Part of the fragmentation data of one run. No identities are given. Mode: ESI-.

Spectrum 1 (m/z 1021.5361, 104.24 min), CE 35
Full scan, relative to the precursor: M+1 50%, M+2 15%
982.6541 999
1002.6323 655
1003.2327 508
946.7883 334
796.5637 276
975.6095 236
978.1255 220
1003.8628 198
976.6547 187
821.0424 98

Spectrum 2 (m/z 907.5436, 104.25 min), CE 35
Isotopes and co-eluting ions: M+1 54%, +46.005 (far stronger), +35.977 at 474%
657.2351 999
629.1425 811
379.1250 748
397.2465 694
675.2852 374
277.2276 293
647.4944 276
862.5500 100
286.9710 93
889.8168 88
624.3943 77
715.5449 77
361.3245 72
849.2977 69
860.5845 67
415.3341 67
827.9210 61
844.5894 60
738.5002 56
818.2435 51
510.4326 47
592.9632 44
887.3295 44
766.3004 42
692.9855 42
806.5443 41
888.5535 37
846.7138 36
861.7219 35
259.0129 34
537.3642 34
565.5368 34
594.0317 32
890.8019 32
669.5073 31

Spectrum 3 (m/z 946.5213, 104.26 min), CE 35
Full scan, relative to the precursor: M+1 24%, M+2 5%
397.2578 999
882.0549 673
379.2330 632
658.1330 344
398.1599 288
908.4703 256
277.2947 233
675.9807 232
629.1808 225
657.1153 222
927.6083 212
677.3324 202
907.3929 200
648.4766 193
928.4971 153
415.2011 148
647.2312 139
380.2951 135
399.1763 133
630.1667 118
909.5455 104
381.3054 97
631.3201 95
675.1912 94
520.7397 75
416.2944 75
305.0114 75
481.5464 71
929.1224 65
660.2588 63
278.2062 63
910.3793 61
632.2050 60
659.4877 58
306.0657 57
804.7513 52

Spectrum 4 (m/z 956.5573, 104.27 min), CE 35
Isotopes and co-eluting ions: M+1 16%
939.1876 999
874.0902 599
626.2315 553
504.2479 515
632.2101 514
770.3864 393
910.2464 357
825.0459 332
532.3041 301
634.6385 283
585.6561 228
938.2815 223
912.0483 137
600.5331 85

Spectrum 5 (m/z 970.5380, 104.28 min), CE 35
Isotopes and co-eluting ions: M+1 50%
953.7817 999
954.5241 722
955.5027 624
759.7599 530
523.4493 519
925.9039 418
739.3758 398
928.2055 390
583.4456 278
953.0507 248
933.8135 247
560.1984 223
821.6989 216
555.6138 211
805.4567 189
884.9956 103

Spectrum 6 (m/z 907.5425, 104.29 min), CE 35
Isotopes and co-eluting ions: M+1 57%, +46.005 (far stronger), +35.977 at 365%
657.2384 999
629.2086 699
379.1837 666
397.2909 517
277.3011 357
647.1452 314
675.2338 296
860.6584 156
891.8848 103
889.8898 82
305.2628 60
888.9263 58
870.8080 56
361.1476 52
253.1217 41
301.0489 34
720.7495 34
865.5726 33
415.1376 32
657.9817 31

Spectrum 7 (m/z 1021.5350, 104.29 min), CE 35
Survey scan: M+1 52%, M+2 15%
958.6586 999
1002.9890 948
579.5674 612

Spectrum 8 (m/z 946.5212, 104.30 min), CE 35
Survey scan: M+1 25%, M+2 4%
397.1425 999
379.2973 924
398.2994 637
881.9142 630
657.1491 573
380.2709 505
907.3477 481
658.3561 480
928.8522 436
928.0580 407
629.2633 388
659.5364 331
908.2695 321
399.2390 320
278.1891 286
675.1466 269
647.3740 258
415.2201 248
845.9887 226
676.3708 192
631.1629 169
566.4636 161
648.3391 139
831.7307 126
305.1547 122
901.6816 115
630.1260 106
649.1516 102
662.6163 100
287.2597 99
416.3212 93
361.3170 92
362.3519 76
279.1136 73
899.4360 72
859.9825 72

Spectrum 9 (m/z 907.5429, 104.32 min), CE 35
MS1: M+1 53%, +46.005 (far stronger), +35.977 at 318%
379.2772 999
657.2164 950
629.1288 827
397.2475 617
277.2998 303
675.1229 283
647.1798 213
861.7319 143
860.7147 113
305.2750 105
566.4638 65
863.6888 60
888.6605 58
874.2102 56
889.4988 54
258.8806 47
669.8795 45
547.4227 44
415.0226 41
749.5298 39
629.7375 37
291.3160 36
361.2474 36
300.9577 33
865.9047 31

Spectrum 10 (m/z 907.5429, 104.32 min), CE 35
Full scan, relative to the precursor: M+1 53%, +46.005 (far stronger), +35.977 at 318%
658.2802 999
379.0789 987
676.4728 796
656.9521 775
890.8738 595
630.2175 562
397.1971 519
629.0721 499
862.1412 451
380.1786 400
866.8666 358
398.2400 294
278.2938 268
889.3885 243
305.3635 219
472.0326 176
647.2651 176
648.4180 176
675.4707 167
778.7755 153
622.1381 145
295.9525 133
662.6198 109
850.5768 102
759.0137 100
892.9667 100
523.6067 90
287.0455 81
281.2138 81
451.6771 80
830.0900 80
341.2656 76
849.7213 71
854.5835 62
313.6579 60
269.3176 42

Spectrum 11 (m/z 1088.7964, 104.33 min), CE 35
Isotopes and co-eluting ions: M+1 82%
1043.6294 999
1042.6920 208
758.4345 194
713.7374 144
759.5443 80
1044.3138 73
767.5230 67
1071.7385 46
970.9155 43
712.5975 42
1045.3082 34
603.6410 34
835.3285 32

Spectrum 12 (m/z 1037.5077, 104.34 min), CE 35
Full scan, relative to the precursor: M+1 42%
826.3704 999
793.7684 904
1023.7410 831
570.4521 471
634.7891 440
902.0095 344
650.2441 317
490.1954 282
550.5869 148
957.8420 129

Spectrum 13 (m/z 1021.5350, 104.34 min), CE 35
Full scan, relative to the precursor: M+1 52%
1004.7761 999
932.1482 449
763.7356 430
646.2347 424
990.4902 373
891.6981 304
976.6995 301
948.8734 258
1005.5586 250
989.8671 183
565.6990 160
580.3929 119
743.7506 92

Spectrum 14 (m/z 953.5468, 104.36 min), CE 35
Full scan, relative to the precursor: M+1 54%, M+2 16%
907.3524 999
629.3605 184
657.2198 120
699.4753 65
935.5390 56
773.5987 53
909.6078 53
905.4387 51
870.0146 47
740.4192 46
627.6920 45
938.0190 42
647.4294 42
880.4745 41
497.2778 35
397.2718 33
693.9627 33
878.3388 32

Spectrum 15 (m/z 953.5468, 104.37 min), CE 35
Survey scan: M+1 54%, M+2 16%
907.2562 999
657.3144 81
629.1924 68

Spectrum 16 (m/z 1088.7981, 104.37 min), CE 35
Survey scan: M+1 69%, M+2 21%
1043.7488 999
758.3734 306
1042.3489 247
759.4276 168
1043.0352 78
713.7995 55
712.6357 41
715.7236 39

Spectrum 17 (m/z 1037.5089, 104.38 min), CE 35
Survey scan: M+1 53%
546.3163 999
1002.0887 797
433.1422 724
810.8364 660
995.7510 592
767.7310 575
630.6715 510
725.2587 497
980.7616 492
465.2021 480
623.5474 468
794.6404 439
1020.8705 414
904.5820 341
432.4453 154
666.3407 148
880.1627 110
926.0146 88

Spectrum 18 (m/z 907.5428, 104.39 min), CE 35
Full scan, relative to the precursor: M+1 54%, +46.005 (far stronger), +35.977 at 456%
862.6081 999
379.1614 529
397.1719 460
380.3190 459
866.4872 329
657.2730 328
861.6995 307
629.3517 282
658.2064 269
890.5124 227
889.8975 219
398.2820 200
864.0852 171
891.9338 168
630.3799 132
640.7369 122
791.9244 110
689.2994 96
676.4876 88
850.4999 87
762.2437 86
770.2313 81
583.4065 73
566.2987 73
845.2464 67
559.1619 58
750.4922 54
536.1152 54
833.5984 54
662.0541 50
831.7153 45
790.4692 43
648.1548 43
269.1434 40
647.0060 37
879.6484 37

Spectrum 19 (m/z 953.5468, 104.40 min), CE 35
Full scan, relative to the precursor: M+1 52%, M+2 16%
907.1721 999
935.5132 138
629.0966 98
934.2371 79
907.9375 79
767.3468 62
509.5608 62
917.4728 56
657.2634 54
796.5458 52
909.6089 50
699.7072 46
916.8228 43
652.2729 40
750.1454 40
675.1581 40
892.6976 39
697.8167 38
564.3491 38
711.2970 33
863.4649 32
701.5152 32

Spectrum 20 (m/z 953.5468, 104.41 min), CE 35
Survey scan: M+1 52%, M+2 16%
907.2480 999
657.2182 81
629.2339 77

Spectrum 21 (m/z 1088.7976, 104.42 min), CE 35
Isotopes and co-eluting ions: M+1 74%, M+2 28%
1044.8093 999
1043.9268 389
759.6292 249
760.4931 176
758.3430 116
1072.6217 51
714.3050 46
669.1822 43
1054.3195 36

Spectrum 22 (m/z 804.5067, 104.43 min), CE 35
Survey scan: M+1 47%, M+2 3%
760.4622 999
759.5814 676
758.9042 125
778.1492 47
777.0397 38

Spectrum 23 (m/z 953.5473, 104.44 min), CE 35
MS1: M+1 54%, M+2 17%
907.2318 999
657.2331 167
935.3464 112
629.0521 96
537.2390 83
397.2579 55
379.3335 53
850.6042 50
699.0015 50
893.5421 47
865.3646 42
675.2440 41
917.1313 36

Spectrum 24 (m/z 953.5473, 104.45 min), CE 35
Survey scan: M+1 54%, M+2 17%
907.2352 999
657.2648 93
629.2303 51

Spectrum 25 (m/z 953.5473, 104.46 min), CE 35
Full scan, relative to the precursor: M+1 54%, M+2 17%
657.4144 999
938.9306 896
908.9406 891
700.8572 865
911.6601 357
813.6513 327
385.4114 310
854.1667 264
656.0530 232
868.2802 222
641.7056 202
543.6039 186
919.7526 160
934.9810 138
763.3395 122
897.3281 103
700.2085 92
937.6031 87
786.5463 65
631.1335 54

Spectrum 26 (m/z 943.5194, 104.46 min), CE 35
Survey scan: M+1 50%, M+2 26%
397.2469 999
379.2596 723
657.2941 456
924.5673 385
629.0884 381
277.2908 336
907.3051 321
925.5706 303
415.2334 212
675.4210 200
647.3268 178
674.8115 77
926.7391 73
361.2959 38
287.1163 34

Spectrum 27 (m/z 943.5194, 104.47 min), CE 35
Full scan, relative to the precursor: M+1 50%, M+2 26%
397.2099 999
379.2128 629
907.2688 463
657.2430 428
629.1176 416
277.2917 377
675.2529 334
415.2770 265
647.1840 263
925.5104 213
305.0699 89
630.2313 86
926.4766 82
908.1534 80
658.2792 71
286.9775 70
398.2397 66
676.3323 64
380.2700 61
361.2089 33

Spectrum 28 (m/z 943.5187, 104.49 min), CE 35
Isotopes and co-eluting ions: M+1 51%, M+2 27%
397.2275 999
379.1606 674
657.3066 530
907.2070 425
675.3094 340
629.1406 328
925.6351 212
415.3184 206
647.1994 193
924.5676 166
305.0593 83
674.6601 74
323.2007 62
287.1256 58
899.8780 56
926.5246 53
823.6890 37
361.2914 34

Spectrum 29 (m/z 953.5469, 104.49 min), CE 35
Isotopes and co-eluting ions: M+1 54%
938.7830 999
911.4018 660
895.4827 537
937.3342 455
612.6253 241
939.4958 234
700.2063 216
909.1104 212
395.3969 209
908.2853 186
907.4333 177
838.2139 143
740.3682 142
419.5132 132
816.9705 130
700.9041 121
919.1272 97
804.1597 96
909.7532 95
884.0728 94
334.0576 89
725.9994 74
935.1043 70
397.3954 70
872.2581 63
701.8705 34

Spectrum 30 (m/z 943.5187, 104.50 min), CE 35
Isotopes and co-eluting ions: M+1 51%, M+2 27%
397.1931 999
379.1613 651
657.1985 417
907.2916 285
675.1898 280
277.3246 263
629.0978 228
647.2477 196
415.3025 180
908.3820 154
925.6181 124
926.6047 108
658.2551 76
398.2897 69
287.2083 50
565.4155 45
648.1357 44
676.3545 37

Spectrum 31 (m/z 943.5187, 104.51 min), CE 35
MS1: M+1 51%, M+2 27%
397.1599 999
881.0226 853
379.1770 604
908.3929 360
398.1609 338
926.7099 332
630.1929 273
277.2255 255
657.2899 244
628.9742 240
380.2841 240
675.2515 227
658.2300 217
648.2837 213
907.3022 164
415.2134 155
927.5853 144
676.3145 124
416.3178 107
647.2457 95
278.1636 85
287.0807 74
399.1548 74
677.2536 66
630.9200 63
305.2043 56
900.8416 55
565.4962 53
303.1449 51
361.3408 44
659.2790 41
649.3679 41
799.2303 37
909.4057 37
494.7570 33
520.2805 33

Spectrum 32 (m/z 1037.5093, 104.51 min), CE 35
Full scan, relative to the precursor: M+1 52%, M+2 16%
892.2921 999
939.4270 840
1019.8594 599
896.7944 592
992.7739 531
1018.7000 477
969.3669 422
963.7377 421
993.7687 387
999.3547 377
1017.8123 240
713.3295 225
1003.0054 176
753.6300 161
785.1350 76

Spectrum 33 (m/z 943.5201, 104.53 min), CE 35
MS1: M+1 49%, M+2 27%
397.1707 999
379.1772 503
629.2766 472
924.5764 454
657.1575 359
907.4279 341
277.2820 335
925.5612 234
415.2800 218
675.2522 196
647.3212 164
906.8209 123
305.0971 70
361.1805 66
900.1835 45
926.4302 44
577.5789 40
612.5308 32

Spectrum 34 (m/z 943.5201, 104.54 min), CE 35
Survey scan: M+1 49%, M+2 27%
397.1975 999
379.2426 857
657.0815 622
925.5512 399
629.2614 380
907.2993 379
675.1757 336
277.2450 323
926.5319 290
415.2957 236
647.2466 217
908.2609 165
380.1413 143
658.1212 128
305.1970 104
398.2790 95
676.1790 91
630.2160 55
416.3384 44
361.0584 41
287.1718 40
319.2301 37

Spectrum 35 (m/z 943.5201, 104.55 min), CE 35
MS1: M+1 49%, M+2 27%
881.1166 999
397.1976 563
379.2094 390
277.2124 294
926.5047 258
629.2972 198
907.5125 186
398.1814 172
657.0602 116
676.2997 104
908.3161 103
630.2314 102
647.0259 98
648.3340 96
658.2946 94
380.1370 70
675.2397 69
415.3144 66
927.5552 59
928.3897 57
305.1773 53
659.1651 43
900.8498 43
555.5221 42
886.7142 37
628.6893 32
520.2519 31

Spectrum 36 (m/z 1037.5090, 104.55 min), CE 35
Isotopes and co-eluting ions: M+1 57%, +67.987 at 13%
959.9821 999
856.3237 515
995.4604 500
994.4685 410
962.9180 408
890.7721 300
953.2249 292
958.5106 272
948.5626 260
1018.5424 251
726.8172 248
597.3889 177
1001.9504 155
1000.2083 152
716.9344 128
998.6132 127

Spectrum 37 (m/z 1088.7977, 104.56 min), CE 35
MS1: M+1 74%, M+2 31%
1043.9282 999
1044.8125 951
760.5560 223
1073.2654 176
713.5758 164
765.5673 148
1054.9369 141
1072.6069 111
759.5696 104
1046.0618 77
741.8061 68
758.2921 60
1071.7000 51
790.7809 50
585.5612 35
781.3646 33
821.9364 32

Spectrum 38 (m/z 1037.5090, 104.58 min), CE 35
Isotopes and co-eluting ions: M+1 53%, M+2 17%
588.8354 999
892.0182 723
713.5449 658
993.0471 538
769.8057 514
924.6407 320
963.5144 296
955.1975 255
1021.3583 158
727.5612 158

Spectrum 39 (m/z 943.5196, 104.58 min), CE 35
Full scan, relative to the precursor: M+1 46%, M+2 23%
881.0778 999
379.0777 411
397.1535 269
658.3544 245
657.1788 147
277.2033 106
278.1528 105
908.5823 104
926.6527 100
675.1473 96
907.0379 87
630.5030 87
399.3311 83
415.2529 71
398.3273 71
629.1723 68
629.7983 66
676.0161 62
648.4255 51
907.9044 48
379.9105 45
899.0013 39
927.6235 38
416.1065 36
621.4600 35
909.4787 34
901.0735 33
306.0541 33

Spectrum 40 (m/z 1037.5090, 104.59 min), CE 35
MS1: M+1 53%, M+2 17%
1020.1467 999
711.4737 824
529.6716 747
752.3673 724
992.6187 435
642.5972 319
785.8389 304
413.8529 297
990.4248 257
403.3911 192
768.7130 189
725.8181 93
635.3901 92

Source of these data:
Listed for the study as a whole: Petroselinum crispum, blank sample
Instrument: LTQ-FT (Thermo Fisher Scientific)
Run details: tissue: shoot; cultivar: Paramount; treatment: cultivation shelf grown, 34S labeled; organism: Petroselinum crispum
Title: LC-MS analysis of parsley
